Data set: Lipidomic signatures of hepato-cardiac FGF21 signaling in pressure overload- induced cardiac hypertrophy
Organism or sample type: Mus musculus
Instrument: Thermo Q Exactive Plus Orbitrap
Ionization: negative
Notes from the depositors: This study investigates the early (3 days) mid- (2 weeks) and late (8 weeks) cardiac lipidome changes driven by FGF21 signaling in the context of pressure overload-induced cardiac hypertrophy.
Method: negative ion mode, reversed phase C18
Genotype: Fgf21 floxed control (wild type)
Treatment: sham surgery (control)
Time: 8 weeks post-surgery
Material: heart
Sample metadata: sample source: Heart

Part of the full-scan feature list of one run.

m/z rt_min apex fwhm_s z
742.6328 18.83 2.3e5 69 1
609.5582 18.83 1.1e5 12 -
581.5271 18.84 9.1e4 19 -
473.2831 18.84 7.3e4 28 -
155.8645 18.84 7.3e4 100 -
309.1537 18.84 6.6e4 39 -
595.0229 18.84 6.6e4 148 -
619.0425 18.84 6.4e4 11 -
279.1639 18.86 2.9e5 69 -
353.2011 18.86 2.4e5 66 1
337.2064 18.86 1.5e5 60 -
367.2320 18.86 7.1e4 73 -
701.5851 18.86 6.6e4 16 -
423.0081 18.86 6.5e4 29 -
230.9881 18.86 6.3e4 5 -
297.1468 18.87 2.7e5 74 -
730.6201 18.87 1.5e5 32 -
627.0292 18.87 5.9e4 27 -
559.0415 18.88 8.0e4 174 -
308.9984 18.88 7.0e4 6 -
559.0219 18.88 6.2e4 14 -
230.9881 18.89 6.0e4 4 -
176.8585 18.90 1.5e5 9 -
726.6452 18.90 6.2e4 4 -
242.1761 18.92 9.0e4 101 -
609.0388 18.92 8.7e4 74 -
527.0352 18.92 7.6e4 77 -
533.0428 18.92 7.1e4 55 -
221.0927 18.92 6.9e4 40 -
523.0602 18.92 6.3e4 10 -
347.0150 18.92 6.2e4 12 -
393.0204 18.92 6.0e4 15 -
463.0230 18.94 8.4e4 16 -
445.0323 18.95 1.1e5 10 -
212.9975 18.95 9.7e4 17 -
513.0194 18.95 9.3e4 55 -
481.0132 18.95 7.7e4 39 -
557.0256 18.95 7.1e4 28 -
475.0227 18.95 6.6e4 13 -
569.0460 18.95 6.5e4 6 -
589.0319 18.95 6.5e4 31 -
655.0612 18.95 6.0e4 7 -
537.0395 18.95 6.0e4 9 -
431.0167 18.97 1.0e5 6 -
195.0067 18.97 8.2e4 6 -
427.0415 18.97 6.8e4 16 -
361.0138 18.97 6.5e4 8 -
409.0509 18.97 6.2e4 5 -
473.0269 18.97 6.2e4 6 -
459.0479 18.97 6.1e4 8 -
571.0415 18.97 6.1e4 41 -
505.0332 18.97 6.1e4 12 -
673.0519 18.97 6.0e4 18 -
187.9410 18.98 4.2e5 6 -
267.0101 18.98 2.2e5 4 -
220.9874 18.98 1.7e5 3 -
265.1198 18.98 1.6e5 8 -
285.0008 18.98 1.6e5 4 -
286.1413 18.98 1.5e5 7 -
349.0137 18.98 1.5e5 8 -
212.1034 18.98 1.4e5 54 -
247.1088 18.98 1.4e5 20 -
363.0296 18.98 1.4e5 6 -
331.0232 18.98 1.4e5 5 -
299.0165 18.98 1.4e5 5 -
241.0104 18.98 1.4e5 25 -
186.9979 18.98 1.3e5 162 -
399.0107 18.98 1.2e5 9 -
413.0261 18.98 1.2e5 9 -
252.9942 18.98 1.2e5 4 -
176.9972 18.98 1.1e5 15 -
192.9885 18.98 1.1e5 196 -
209.0036 18.98 1.1e5 12 -
367.0043 18.98 1.1e5 7 -
281.0258 18.98 1.0e5 4 -
495.0290 18.98 9.6e4 12 -
305.0233 18.98 9.3e4 10 -
334.9982 18.98 9.2e4 6 -
477.0382 18.98 8.3e4 64 -
194.9879 18.98 8.3e4 19 -
174.9978 18.98 8.2e4 6 -
230.9884 18.98 8.1e4 5 -
509.0443 18.98 8.0e4 26 -
577.0322 18.98 8.0e4 32 -
449.0071 18.98 8.0e4 25 -
377.0450 18.98 7.9e4 5 -
224.9982 18.98 7.8e4 200 -
165.0659 18.98 7.7e4 26 -
245.0043 18.98 7.6e4 32 -
210.1242 18.98 7.6e4 11 -
300.1569 18.98 7.5e4 9 -
152.9957 18.98 7.4e4 154 -
423.0307 18.98 7.2e4 4 -
411.0101 18.98 7.2e4 12 -
171.0065 18.98 7.1e4 12 -
235.0198 18.98 7.0e4 3 -
359.0186 18.98 6.9e4 3 -
409.0151 18.98 6.8e4 3 -
507.0284 18.98 6.7e4 65 -
555.0299 18.98 6.7e4 8 -
153.0658 18.98 6.7e4 19 -
491.0542 18.98 6.5e4 13 -
541.0512 18.98 6.4e4 15 -
395.0355 18.98 6.3e4 46 -
375.0294 18.98 6.1e4 10 -
180.9908 18.98 6.1e4 12 -
345.0386 18.98 6.1e4 7 -
247.0035 18.98 6.0e4 4 -
184.0970 18.99 3.0e5 8 -
197.8514 18.99 2.4e5 3 -
235.0033 18.99 1.9e5 3 -
190.0865 18.99 1.9e5 8 -
188.9808 18.99 1.6e5 3 -
381.0203 18.99 1.6e5 5 -
317.0072 18.99 1.6e5 5 -
258.1098 18.99 1.6e5 7 -
200.1033 18.99 1.5e5 9 -
241.1193 18.99 1.4e5 8 -
229.1191 18.99 1.1e5 10 -
249.0192 18.99 1.0e5 4 -
272.1257 18.99 1.0e5 9 -
169.0072 18.99 9.1e4 8 -
230.1031 18.99 9.1e4 30 -
215.1032 18.99 8.9e4 10 -
491.0174 18.99 8.1e4 8 -
255.0263 18.99 7.6e4 13 -
183.0079 18.99 7.1e4 15 -
223.0194 18.99 6.7e4 107 -
377.0078 18.99 6.7e4 9 -
170.8322 19.00 3.1e5 3 -
206.9721 19.00 2.2e5 4 -
174.0762 19.00 2.1e5 9 -
168.8352 19.00 1.9e5 3 -
195.8544 19.00 1.9e5 3 -
167.8765 19.00 1.9e5 3 -
158.9107 19.00 1.8e5 3 -
160.9103 19.00 1.6e5 3 -
169.8762 19.00 1.6e5 3 -
172.8292 19.00 1.6e5 3 -
281.1624 19.00 1.6e5 7 -
223.1084 19.00 1.2e5 8 -
221.0243 19.00 1.1e5 4 -
201.0874 19.00 1.1e5 9 -
225.0877 19.00 1.1e5 10 -
273.0170 19.00 1.0e5 19 -
295.1780 19.00 1.0e5 6 -
226.1194 19.00 9.9e4 9 -
249.9783 19.00 9.0e4 5 -
255.1352 19.00 8.3e4 12 -
172.0605 19.00 7.8e4 9 -
227.1034 19.00 7.4e4 8 -
233.1294 19.00 6.9e4 13 -
170.0812 19.00 6.8e4 7 -
183.1130 19.00 6.3e4 9 -
173.0445 19.01 6.9e4 6 -
214.1192 19.01 6.6e4 7 -
294.1831 19.01 6.2e4 28 -
859.5891 19.02 2.1e5 6 1
199.1081 19.02 1.6e5 6 -
188.0920 19.02 1.6e5 9 -
206.1292 19.02 1.4e5 8 -
169.0972 19.02 1.2e5 8 -
238.1196 19.02 9.8e4 10 -
242.1146 19.02 9.6e4 8 -
224.1037 19.02 8.6e4 9 -
395.2459 19.02 8.0e4 6 -
230.1143 19.02 6.8e4 6 -
223.1196 19.02 6.6e4 6 -
240.0989 19.02 6.5e4 8 -
269.1512 19.02 6.5e4 8 -
228.1351 19.02 6.4e4 19 -
213.1239 19.03 1.8e5 7 -
251.1402 19.03 1.4e5 12 -
182.0926 19.03 1.4e5 6 -
280.1671 19.03 1.2e5 6 -
267.1354 19.03 1.2e5 11 -
249.1245 19.03 1.1e5 11 -
207.1132 19.03 8.9e4 8 -
246.1248 19.03 8.8e4 15 -
234.1246 19.03 8.7e4 8 -
237.1243 19.03 8.6e4 16 -
185.0923 19.03 8.3e4 11 -
341.1097 19.03 7.4e4 5 -
220.1087 19.03 7.4e4 17 -
166.0499 19.03 7.0e4 19 -
240.1353 19.03 6.8e4 7 -
276.1357 19.03 6.7e4 9 -
239.1400 19.03 6.4e4 8 -
231.0871 19.03 6.3e4 9 -
239.1036 19.03 6.0e4 15 -
184.1082 19.03 6.0e4 11 -
227.1398 19.05 1.6e5 8 -
209.0925 19.05 1.5e5 13 -
248.9605 19.05 1.2e5 5 -
316.9485 19.05 8.8e4 4 -
296.1257 19.05 8.2e4 9 -
211.1082 19.05 7.9e4 11 -
175.0503 19.05 6.6e4 27 -
384.9364 19.05 6.0e4 3 -
188.9972 19.06 9.8e4 22 -
